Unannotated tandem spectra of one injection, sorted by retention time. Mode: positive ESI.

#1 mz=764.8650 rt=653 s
#MZ;INTENSITY
764.863;100
438.290;25
467.309;23
447.293;21
496.329;19
409.269;19
117.092;18
621.417;18
525.349;17
679.464;16
737.502;16
389.249;14
380.249;14
175.133;13

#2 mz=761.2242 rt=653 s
#MZ;INTENSITY
438.290;100
409.269;87
679.461;83
447.295;80
467.308;74
737.501;70
117.092;69
505.334;68
621.420;66
496.331;64
563.375;61
389.250;60
525.352;59
496.832;59

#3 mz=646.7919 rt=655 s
#MZ;INTENSITY
337.105;100
447.294;63
389.251;49
621.419;48
409.269;46
505.335;45
438.286;36
380.246;35
563.377;31
467.311;29
496.332;28
175.134;26
117.090;26
186.124;24

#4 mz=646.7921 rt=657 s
#MZ;INTENSITY
447.292;100
505.335;90
621.420;85
389.251;83
337.105;82
438.289;71
409.268;60
467.311;59
117.092;59
563.377;59
175.134;53
313.197;43
496.332;39
448.299;39

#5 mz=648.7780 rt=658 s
#MZ;INTENSITY
648.779;100
337.104;24
389.251;14
447.293;14
621.419;14
438.290;13
563.376;12
505.333;11
409.270;11
117.091;9
380.248;9
467.310;8
496.331;8
409.770;7

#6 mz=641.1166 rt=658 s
#MZ;INTENSITY
447.293;100
505.335;80
389.253;68
563.379;68
117.092;62
438.287;61
621.417;60
467.309;50
409.269;48
380.246;45
175.133;44
186.125;33
496.330;33
371.242;31

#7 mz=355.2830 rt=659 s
#MZ;INTENSITY
355.281;100
105.032;15
115.965;9
149.060;7
103.073;5
133.974;5

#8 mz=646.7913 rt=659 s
#MZ;INTENSITY
447.294;100
389.252;86
621.418;84
505.334;81
563.374;63
409.268;56
438.289;53
467.311;52
117.091;49
380.247;41
496.331;40
175.134;36
337.104;35
331.210;35

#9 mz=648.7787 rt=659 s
#MZ;INTENSITY
648.778;100
337.105;18
447.294;16
563.376;15
621.420;13
389.250;12
505.334;12
409.270;10
438.290;9
467.310;9
496.332;9
117.091;8
380.247;8
525.350;7

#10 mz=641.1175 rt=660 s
#MZ;INTENSITY
447.293;100
389.251;95
505.336;91
117.092;83
409.269;72
563.377;69
438.290;65
467.312;60
621.421;60
175.134;53
313.198;41
496.327;36
233.175;35
380.248;35

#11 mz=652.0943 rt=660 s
#MZ;INTENSITY
648.778;100
648.444;94
649.113;67
337.105;30
649.445;19
648.113;8
203.093;8
174.072;7
338.109;7
249.063;7
649.781;7
232.114;6
621.416;6
563.375;5

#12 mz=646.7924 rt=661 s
#MZ;INTENSITY
447.294;100
505.335;73
621.419;72
563.377;69
389.252;69
117.092;63
438.289;57
409.267;53
467.310;47
380.248;41
496.332;41
175.133;39
337.103;33
186.125;30

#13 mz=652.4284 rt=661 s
#MZ;INTENSITY
649.112;100
648.779;86
337.105;55
649.447;48
174.072;16
232.115;14
203.092;14
649.780;14
648.444;13
621.422;13
249.063;13
505.334;12
563.380;11
365.147;10

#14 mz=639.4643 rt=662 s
#MZ;INTENSITY
447.293;100
389.252;86
117.092;71
505.335;70
409.269;67
467.310;66
438.288;60
563.377;54
175.133;51
496.333;48
380.249;44
621.415;36
157.123;33
409.770;33

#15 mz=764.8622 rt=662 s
#MZ;INTENSITY
764.863;100
467.310;24
496.332;20
438.288;17
737.502;16
563.378;15
409.269;14
554.375;14
679.458;14
447.291;14
117.092;13
505.332;13
175.133;13
525.351;13

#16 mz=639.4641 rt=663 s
#MZ;INTENSITY
447.293;100
389.250;95
438.290;87
505.335;79
117.092;74
409.268;68
175.133;65
563.377;60
621.415;59
380.248;57
496.328;51
467.309;48
371.242;41
525.354;37

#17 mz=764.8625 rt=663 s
#MZ;INTENSITY
764.863;100
467.311;21
438.289;20
496.332;18
409.269;18
679.459;16
737.503;16
505.333;14
447.294;14
389.251;14
554.374;13
117.092;13
525.350;12
496.835;11

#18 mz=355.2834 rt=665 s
#MZ;INTENSITY
355.283;100
105.035;11
115.963;5
353.157;5
149.061;4

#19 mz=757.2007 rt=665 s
#MZ;INTENSITY
117.092;100
447.292;99
505.333;91
175.134;88
467.310;80
438.290;74
389.252;74
525.353;67
496.331;66
679.459;64
563.375;62
409.270;62
737.504;58
233.176;56

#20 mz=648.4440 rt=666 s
#MZ;INTENSITY
648.444;100
447.293;12
337.104;11
621.417;9
389.251;8
505.334;8
563.379;8
438.289;7
117.091;6
409.267;6
467.314;5
380.248;5
496.330;4
331.210;4

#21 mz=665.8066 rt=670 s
#MZ;INTENSITY
447.291;100
389.252;86
409.272;85
438.291;82
563.377;79
467.310;77
621.420;77
117.092;75
663.468;63
505.336;61
380.248;59
554.374;52
496.330;41
115.076;39

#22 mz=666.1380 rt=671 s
#MZ;INTENSITY
447.293;100
621.414;79
563.375;76
438.290;72
409.269;65
505.335;65
389.251;62
117.092;61
467.314;61
380.244;51
175.134;43
663.462;43
496.330;38
115.075;37

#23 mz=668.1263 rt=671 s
#MZ;INTENSITY
668.125;100
505.335;15
447.293;14
621.419;12
409.266;11
438.290;11
467.310;10
380.247;10
389.251;10
117.092;10
563.374;10
496.337;9
525.354;8
371.243;7

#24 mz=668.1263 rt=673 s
#MZ;INTENSITY
668.126;100
505.336;14
447.294;13
409.268;12
563.375;11
621.420;11
389.252;11
438.290;10
467.310;9
496.330;8
380.249;8
117.092;7
175.134;7
371.242;6

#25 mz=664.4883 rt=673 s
#MZ;INTENSITY
447.293;100
505.335;86
389.252;78
621.418;75
438.289;67
563.375;65
117.091;65
409.269;62
467.309;60
380.247;45
496.330;44
175.133;40
409.772;36
438.794;36

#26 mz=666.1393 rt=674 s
#MZ;INTENSITY
447.294;100
505.335;86
621.420;76
389.252;72
409.268;71
563.379;70
467.311;67
438.291;57
380.247;54
117.092;53
496.330;53
175.134;51
186.125;38
313.200;37

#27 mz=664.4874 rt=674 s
#MZ;INTENSITY
447.293;100
389.252;91
505.335;88
621.418;86
438.289;74
563.377;74
467.309;73
117.091;66
175.133;60
409.269;59
496.331;50
380.246;46
186.125;42
438.792;39

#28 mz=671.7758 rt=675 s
#MZ;INTENSITY
668.126;100
668.460;83
668.795;39
667.791;14
669.130;13
174.074;10
621.420;9
249.064;7
203.095;7
505.337;6
232.116;6
307.105;6
447.295;5
305.092;5

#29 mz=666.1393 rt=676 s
#MZ;INTENSITY
447.293;100
505.335;79
621.419;79
563.376;69
389.252;68
117.092;61
438.291;59
409.267;56
467.311;50
496.332;48
175.134;47
380.248;45
525.351;37
467.812;33

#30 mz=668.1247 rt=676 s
#MZ;INTENSITY
668.125;100
447.295;14
621.418;12
389.252;12
505.336;12
409.267;11
467.310;11
438.289;10
563.376;10
117.091;8
496.331;7
380.247;7
525.351;7
438.789;6

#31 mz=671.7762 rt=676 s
#MZ;INTENSITY
668.125;100
668.460;92
668.794;41
667.790;15
669.130;12
232.114;8
621.417;8
174.072;8
203.093;6
505.333;6
563.376;6
481.228;5
261.136;5
423.190;5

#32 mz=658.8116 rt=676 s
#MZ;INTENSITY
447.293;100
389.250;77
467.308;69
438.291;69
409.269;62
505.336;59
496.332;51
380.248;48
117.092;46
563.379;44
233.176;44
621.416;44
175.134;44
438.791;41

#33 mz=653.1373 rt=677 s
#MZ;INTENSITY
337.105;100
338.108;22
108.087;17
117.091;15
175.134;10
115.076;10
447.295;10
137.108;10
99.082;10
87.044;9
505.336;9
233.176;8
157.121;8
563.377;7

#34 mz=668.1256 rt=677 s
#MZ;INTENSITY
668.126;100
447.294;14
621.417;12
438.288;11
389.251;11
563.377;10
505.335;10
409.269;10
467.310;9
496.330;8
380.246;7
117.091;7
525.353;6
438.792;5

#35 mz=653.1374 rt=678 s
#MZ;INTENSITY
337.105;100
108.086;23
338.109;20
117.092;19
175.133;16
233.175;12
505.336;11
137.107;10
447.293;10
157.123;10
389.253;8
166.126;8
621.415;8
87.044;8

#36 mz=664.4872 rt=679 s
#MZ;INTENSITY
447.293;100
505.335;82
621.420;81
389.250;79
563.378;75
409.268;72
117.091;66
467.310;64
438.289;61
380.248;53
175.134;51
496.331;48
525.352;36
467.811;33

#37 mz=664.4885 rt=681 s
#MZ;INTENSITY
447.293;100
505.335;85
389.253;75
621.418;74
563.377;64
409.270;61
438.289;61
496.332;55
467.311;53
380.246;45
117.091;45
525.353;37
175.133;35
438.789;31

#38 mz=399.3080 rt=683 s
#MZ;INTENSITY
399.309;100
352.678;14
264.104;5
271.108;5
353.676;5
248.068;4
147.118;4
337.104;3
347.138;3
135.970;3
262.056;3
353.184;3

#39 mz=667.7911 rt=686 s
#MZ;INTENSITY
667.790;100
447.293;8
389.252;7
505.335;6
438.289;6
563.377;6
621.419;6
409.268;6
467.311;6
380.247;5
117.092;5
496.331;4
525.352;4
467.812;3

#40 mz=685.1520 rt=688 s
#MZ;INTENSITY
679.463;100
621.417;80
447.294;73
389.252;69
438.290;68
505.333;67
380.245;65
409.266;62
563.377;61
117.092;61
409.770;51
496.329;48
467.309;48
175.132;41

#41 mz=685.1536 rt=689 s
#MZ;INTENSITY
447.292;100
679.459;94
505.337;84
621.420;78
467.310;75
409.268;73
563.376;72
389.249;62
438.290;55
438.790;55
175.134;53
380.246;53
117.091;52
496.331;51

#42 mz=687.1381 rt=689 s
#MZ;INTENSITY
687.138;100
679.463;9
505.336;9
389.250;9
447.295;9
467.309;9
621.419;8
409.265;8
563.376;8
438.287;7
496.332;7
117.091;6
380.245;6
313.199;5

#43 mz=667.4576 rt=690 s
#MZ;INTENSITY
667.456;100
447.293;11
409.269;8
505.334;7
621.420;7
438.288;7
117.091;6
467.309;6
563.380;6
389.253;6
380.250;5
496.838;5
496.329;4
175.133;4

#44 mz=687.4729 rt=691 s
#MZ;INTENSITY
687.473;100
447.294;14
679.461;13
467.311;12
409.268;12
505.333;11
621.420;9
389.251;9
438.288;9
380.248;9
563.378;8
496.331;8
117.092;7
525.353;6

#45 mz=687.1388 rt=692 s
#MZ;INTENSITY
687.139;100
447.293;8
438.288;7
409.269;7
389.252;7
563.375;7
679.459;7
621.420;7
467.310;6
505.336;6
525.351;5
380.248;5
117.091;5
496.332;4

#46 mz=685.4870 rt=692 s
#MZ;INTENSITY
447.293;100
505.335;92
467.309;76
679.461;76
438.288;74
621.417;74
409.267;73
389.251;69
117.091;67
563.376;63
380.248;54
496.330;53
525.354;50
175.134;45

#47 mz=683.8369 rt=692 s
#MZ;INTENSITY
447.293;100
621.417;83
563.377;78
679.463;77
438.288;77
505.335;73
467.311;73
389.252;69
409.268;66
380.247;55
175.134;50
117.092;46
496.332;46
438.789;39

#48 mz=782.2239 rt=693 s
#MZ;INTENSITY
438.288;100
447.294;90
467.313;88
175.134;88
737.502;86
117.092;75
409.269;75
186.124;66
525.350;66
496.332;63
157.123;62
554.376;61
679.461;57
563.375;55

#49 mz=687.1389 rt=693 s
#MZ;INTENSITY
687.139;100
447.294;8
438.289;8
467.311;7
679.461;7
621.419;7
505.335;7
409.268;6
389.251;6
563.378;6
380.247;5
496.332;4
117.092;4
525.350;4

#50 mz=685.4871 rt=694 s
#MZ;INTENSITY
447.294;100
679.461;85
621.420;85
505.335;83
438.290;83
467.310;83
563.377;76
409.267;71
389.251;63
117.091;62
496.333;62
380.248;61
175.133;52
525.349;48

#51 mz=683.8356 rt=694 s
#MZ;INTENSITY
447.293;100
438.288;84
389.251;73
505.334;73
621.420;67
563.376;65
409.268;64
496.331;63
679.460;62
467.310;60
117.092;52
380.248;51
175.134;46
525.354;39

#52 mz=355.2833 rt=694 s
#MZ;INTENSITY
355.283;100
105.034;7
115.965;6
285.029;5
133.973;4
103.078;4

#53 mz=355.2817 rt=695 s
#MZ;INTENSITY
355.283;100
105.033;13
115.965;7
153.992;5
353.186;4

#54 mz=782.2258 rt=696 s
#MZ;INTENSITY
438.290;100
467.309;100
409.270;80
117.091;73
496.331;70
737.501;68
525.349;64
621.417;59
679.458;56
496.829;55
554.369;55
563.378;51
505.333;49
186.124;48

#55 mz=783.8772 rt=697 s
#MZ;INTENSITY
783.876;100
438.290;14
496.331;12
467.311;11
525.355;9
447.294;9
737.504;9
554.371;8
117.091;8
505.333;8
679.463;7
496.836;7
409.268;7
621.419;7

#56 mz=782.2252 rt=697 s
#MZ;INTENSITY
438.289;100
496.329;99
525.350;93
467.310;87
409.265;78
621.418;71
505.335;71
737.505;66
679.457;65
389.252;64
447.296;63
117.091;59
186.126;59
525.854;59

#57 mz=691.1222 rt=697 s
#MZ;INTENSITY
687.474;100
687.807;78
688.143;44
687.139;13
688.475;12
688.806;4
621.424;4
174.073;4
563.376;3
679.462;3
203.094;3
686.813;3
232.116;2

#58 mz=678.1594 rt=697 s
#MZ;INTENSITY
365.136;100
337.106;45
366.141;21
389.253;19
438.288;18
447.293;18
117.092;18
505.336;17
409.266;15
175.133;13
467.309;12
496.331;12
380.247;12
621.418;12

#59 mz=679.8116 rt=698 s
#MZ;INTENSITY
365.136;100
337.106;55
447.293;40
505.336;30
563.378;28
117.092;27
621.418;26
366.140;26
438.289;26
389.251;25
467.309;23
175.133;23
496.329;21
409.267;21

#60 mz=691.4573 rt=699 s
#MZ;INTENSITY
687.808;100
688.142;67
688.476;33
687.471;23
688.810;10
687.139;9
621.416;7
679.458;7
209.031;7
174.072;6
539.272;6
307.105;6
563.382;5
249.062;5

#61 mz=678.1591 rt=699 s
#MZ;INTENSITY
365.137;100
337.106;46
438.291;19
467.310;18
409.267;18
389.251;17
447.293;17
117.091;16
366.138;15
505.333;14
380.247;13
563.377;12
496.331;11
175.134;10

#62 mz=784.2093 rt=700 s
#MZ;INTENSITY
784.210;100
409.267;15
467.310;14
496.328;14
525.353;12
117.091;11
554.371;11
447.293;10
438.286;10
737.500;9
621.419;9
186.124;9
389.250;8
380.247;8

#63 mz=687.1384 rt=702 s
#MZ;INTENSITY
687.138;100
447.294;7
679.458;7
438.289;6
467.310;6
389.251;6
505.336;5
621.419;5
409.268;5
563.375;5
380.248;4
496.329;4
117.091;4
525.353;3

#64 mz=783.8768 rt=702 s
#MZ;INTENSITY
783.876;100
467.311;12
496.331;11
438.288;11
409.269;10
447.294;9
525.350;9
679.459;8
175.133;8
389.254;7
583.395;6
554.375;6
737.502;6
117.092;6

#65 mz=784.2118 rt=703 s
#MZ;INTENSITY
784.212;100
496.331;14
438.288;13
467.309;13
409.268;12
380.246;10
447.291;10
737.505;9
505.336;9
583.393;9
117.092;8
389.250;8
525.353;8
679.460;8

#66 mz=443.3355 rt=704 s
#MZ;INTENSITY
443.335;100
389.172;17
315.100;13
179.070;11
259.035;8
333.109;7
337.102;5
343.159;5
117.959;5
177.033;4
115.963;3

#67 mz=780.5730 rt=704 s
#MZ;INTENSITY
467.309;100
438.287;90
525.354;89
496.329;71
409.268;69
554.372;68
447.293;66
737.505;62
525.854;53
389.251;53
438.790;52
117.091;52
621.418;52
563.378;52

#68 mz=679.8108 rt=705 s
#MZ;INTENSITY
365.136;100
337.105;44
409.269;18
366.140;17
447.292;16
389.252;14
117.092;14
505.333;13
438.288;12
563.377;10
621.417;10
175.133;10
467.308;10
496.332;9

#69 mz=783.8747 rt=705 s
#MZ;INTENSITY
783.877;100
496.333;10
438.289;10
409.267;9
467.312;8
525.352;8
679.463;7
554.372;7
389.249;6
447.295;6
737.501;6
554.872;6
117.092;6
467.813;6

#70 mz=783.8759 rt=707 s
#MZ;INTENSITY
783.876;100
438.287;12
467.310;12
409.267;11
496.330;10
525.352;9
117.091;7
737.502;7
554.375;7
679.460;7
447.294;6
563.373;6
389.248;6
583.391;6

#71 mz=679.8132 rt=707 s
#MZ;INTENSITY
365.136;100
337.106;51
366.139;24
447.294;14
338.107;12
467.310;11
117.091;11
389.250;10
409.269;10
438.287;10
505.334;10
496.331;9
563.375;9
621.414;9

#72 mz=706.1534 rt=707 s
#MZ;INTENSITY
706.150;100
365.137;83
366.139;18
467.311;8
409.267;7
505.331;7
496.330;7
447.291;7
621.418;7
679.459;6
389.250;5
687.137;5
563.373;5
525.350;5

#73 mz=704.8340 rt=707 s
#MZ;INTENSITY
365.136;100
366.141;14
438.288;10
467.310;9
447.294;9
496.333;9
117.091;8
679.464;8
621.415;7
505.334;7
389.253;6
563.374;6
380.247;6
525.351;6

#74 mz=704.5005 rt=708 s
#MZ;INTENSITY
365.136;100
366.139;17
679.460;13
505.334;12
467.310;12
496.332;11
438.290;10
409.266;9
117.091;9
389.251;9
621.420;8
447.290;8
563.378;8
380.245;7

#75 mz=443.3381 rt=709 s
#MZ;INTENSITY
443.335;100
389.175;17
179.070;13
315.099;10
333.109;6
105.034;6
371.159;5
177.033;5
259.027;4
343.126;4
337.104;4
441.314;4
343.166;4
163.074;4

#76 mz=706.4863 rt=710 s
#MZ;INTENSITY
706.488;100
365.137;44
447.294;8
366.142;8
467.311;8
679.463;7
438.290;6
409.269;6
505.335;6
621.420;5
525.352;5
563.378;5
389.252;5
496.332;5

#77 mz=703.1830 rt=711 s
#MZ;INTENSITY
365.137;100
447.293;54
467.312;48
679.460;47
409.267;44
563.378;37
621.422;37
496.332;35
438.290;35
380.246;35
505.334;32
389.252;30
525.352;26
117.092;24

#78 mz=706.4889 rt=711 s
#MZ;INTENSITY
706.487;100
365.136;28
438.291;7
409.270;7
447.292;7
366.140;6
467.310;6
679.460;6
505.335;5
621.418;5
496.330;5
563.379;5
380.248;5
389.253;4

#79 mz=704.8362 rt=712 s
#MZ;INTENSITY
365.137;100
438.290;31
447.294;27
409.267;27
467.309;27
679.462;26
496.332;24
563.376;24
621.418;24
505.336;24
389.254;23
380.247;18
117.091;18
366.142;13

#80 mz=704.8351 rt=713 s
#MZ;INTENSITY
365.137;100
409.268;38
467.311;36
679.460;36
438.289;33
447.294;33
505.335;32
621.420;29
389.252;27
496.331;27
563.378;26
380.248;22
117.092;22
467.813;18

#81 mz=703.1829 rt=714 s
#MZ;INTENSITY
365.137;100
467.310;93
438.290;92
409.268;84
679.462;82
505.336;81
447.295;78
496.331;75
621.420;66
380.248;65
389.253;64
563.377;59
117.091;55
175.134;50

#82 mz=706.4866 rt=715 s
#MZ;INTENSITY
706.487;100
365.137;14
438.290;6
679.461;6
447.294;6
467.310;6
409.268;6
621.422;5
505.336;5
496.330;4
389.252;4
563.377;4
380.247;4
525.352;4

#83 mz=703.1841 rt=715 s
#MZ;INTENSITY
365.137;100
447.293;96
438.289;94
679.461;92
409.268;89
467.310;84
621.420;78
496.331;77
389.253;73
505.337;67
380.248;60
117.092;60
563.377;59
409.769;50

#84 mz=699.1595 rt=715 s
#MZ;INTENSITY
467.313;100
389.251;87
447.292;84
438.290;80
409.268;79
117.092;77
496.330;71
679.461;71
505.334;70
175.135;59
563.375;59
525.353;50
380.247;48
467.813;47

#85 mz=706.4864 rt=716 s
#MZ;INTENSITY
706.487;100
365.137;11
438.288;6
447.293;5
467.310;5
679.462;5
409.268;5
621.418;5
505.336;4
389.251;4
563.378;4
496.331;4
380.247;4
525.353;3

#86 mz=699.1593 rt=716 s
#MZ;INTENSITY
467.310;100
447.293;93
409.267;77
117.092;76
679.460;72
505.336;68
389.252;67
496.332;67
438.291;65
563.374;64
621.418;62
380.248;60
175.134;59
525.351;55

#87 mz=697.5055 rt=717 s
#MZ;INTENSITY
447.293;100
438.288;86
409.269;85
389.250;81
467.309;80
496.330;72
380.248;69
525.353;67
563.376;64
117.092;61
175.134;52
505.335;52
467.813;48
621.422;48

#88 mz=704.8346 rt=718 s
#MZ;INTENSITY
365.137;100
447.294;79
467.310;72
505.335;67
679.459;67
409.269;66
438.289;65
389.253;58
563.377;58
621.419;55
496.331;55
117.092;47
525.352;44
380.248;44

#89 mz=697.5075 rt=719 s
#MZ;INTENSITY
438.290;100
409.268;80
467.310;79
447.293;78
117.092;65
389.252;64
380.248;64
496.332;60
505.335;52
175.133;45
621.420;42
563.378;41
438.790;39
525.350;34

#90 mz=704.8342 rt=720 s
#MZ;INTENSITY
365.135;100
438.289;85
447.294;76
679.462;75
467.311;75
496.330;69
621.418;67
505.334;67
389.251;65
409.268;63
380.247;56
117.092;54
563.377;54
525.352;47

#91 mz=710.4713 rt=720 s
#MZ;INTENSITY
706.820;100
707.154;76
707.490;41
365.137;22
706.485;12
707.822;10
366.140;6
708.156;4
707.062;2

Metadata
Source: Homo sapiens
Instrument: maXis
Preparation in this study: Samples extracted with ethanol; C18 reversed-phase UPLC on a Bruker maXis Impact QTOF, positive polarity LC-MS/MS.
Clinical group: healthy late preterm infant
Method: C18 RP-UPLC maXis Impact positive mode
Material: oral cavity swab
Accession: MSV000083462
